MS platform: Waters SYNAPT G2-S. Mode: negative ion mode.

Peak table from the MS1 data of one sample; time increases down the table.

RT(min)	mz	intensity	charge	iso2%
13.82	326.904	2.0e2	-	-
13.82	346.841	1.4e2	-	-
13.82	158.977	1.3e2	-	-
13.84	173.871	1.7e2	-	-
13.84	392.853	1.7e2	-	-
13.84	259.860	1.2e2	-	-
13.86	258.916	2.4e2	-	-
13.86	206.972	2.4e2	-	-
13.86	207.930	1.8e2	-	-
13.86	305.861	1.7e2	-	-
13.86	375.845	1.7e2	-	-
13.86	345.881	1.2e2	-	-
13.86	189.037	1.2e2	-	-
13.86	498.790	1.1e2	-	-
13.86	618.766	1.0e2	-	-
13.88	684.098	2.0e2	-	-
13.88	412.984	1.5e2	-	-
13.88	180.897	1.4e2	-	-
13.88	468.761	8.5e1	-	-
13.89	469.788	1.2e2	-	-
13.89	288.937	8.0e1	-	-
13.91	132.905	1.8e2	-	-
13.91	311.831	1.6e2	-	-
13.91	117.936	1.5e2	-	-
13.91	204.967	1.2e2	-	-
13.94	521.778	2.1e2	-	-
13.96	212.982	1.9e2	-	-
13.97	241.882	1.4e2	-	-
13.97	244.892	7.8e1	-	-
13.99	167.918	2.4e2	-	-
14.01	505.801	1.4e2	-	-
14.01	186.931	1.2e2	-	-
14.02	149.906	1.1e2	-	-
14.08	326.849	9.9e1	-	-
14.09	116.928	2.1e2	-	-
14.12	323.856	2.2e2	-	-
14.12	359.870	1.8e2	-	-
14.12	196.920	1.6e2	-	-
14.12	222.924	1.0e2	-	-
14.14	161.924	1.8e2	-	-
14.14	187.940	9.9e1	-	-
14.14	205.935	7.9e1	-	-
14.16	379.818	1.0e2	-	-
14.17	505.804	9.6e1	-	-
14.17	271.874	7.9e1	-	-
14.19	352.850	1.9e2	-	-
14.19	340.836	1.0e2	-	-
14.21	311.834	1.5e2	-	-
14.21	258.917	1.0e2	-	-
14.22	420.843	1.3e2	-	-
14.22	245.859	1.3e2	-	-
14.24	143.937	1.8e2	-	-
14.24	288.884	1.4e2	-	-
14.24	247.893	1.1e2	-	-
14.26	218.948	1.7e2	-	-
14.26	126.937	7.3e1	-	-
14.28	186.929	1.9e2	-	-
14.28	212.984	1.6e2	-	-
14.28	151.013	1.5e2	-	-
14.28	407.815	7.3e1	-	-
14.30	222.926	2.2e2	-	-
14.30	278.856	1.5e2	-	-
14.30	161.925	1.5e2	-	-
14.30	159.893	1.3e2	-	-
14.30	178.977	1.0e2	-	-
14.30	262.858	9.8e1	-	-
14.30	392.849	8.8e1	-	-
14.32	421.843	8.8e1	-	-
14.34	356.831	1.6e2	-	-
14.34	241.885	1.1e2	-	-
14.36	163.941	1.5e2	-	-
14.36	313.061	1.2e2	-	-
14.36	397.859	1.0e2	-	-
14.37	204.966	1.5e2	-	-
14.37	326.902	1.0e2	-	-
14.39	222.923	1.0e2	-	-
14.39	184.949	9.2e1	-	-
14.41	159.933	1.2e2	-	-
14.41	264.872	1.1e2	-	-
14.41	217.860	1.0e2	-	-
14.41	237.907	8.2e1	-	-
14.41	134.989	6.6e1	-	-
14.42	323.856	1.5e2	-	-
14.42	392.843	7.1e1	-	-
14.44	230.979	1.5e2	-	-
14.46	164.928	1.2e2	-	-
14.50	247.894	9.1e1	-	-
14.59	164.931	1.4e2	-	-
14.61	162.892	1.2e2	-	-
14.61	310.935	7.7e1	-	-
14.62	365.881	1.4e2	-	-
14.62	178.978	1.1e2	-	-
14.62	159.894	9.7e1	-	-
14.64	189.040	2.1e2	-	-
14.64	209.028	1.4e2	-	-
14.69	164.926	9.9e1	-	-
14.72	204.967	1.4e2	-	-
14.72	356.828	1.4e2	-	-
14.76	158.978	5.8e1	-	-
14.77	378.917	1.3e2	-	-
14.77	218.947	1.0e2	-	-
14.79	411.974	1.1e2	-	-
14.79	397.858	7.9e1	-	-
14.79	209.032	7.4e1	-	-
14.81	196.885	1.2e2	-	-
14.82	291.884	1.5e2	-	-
14.85	248.960	9.5e1	-	-
14.89	352.856	2.0e2	-	-
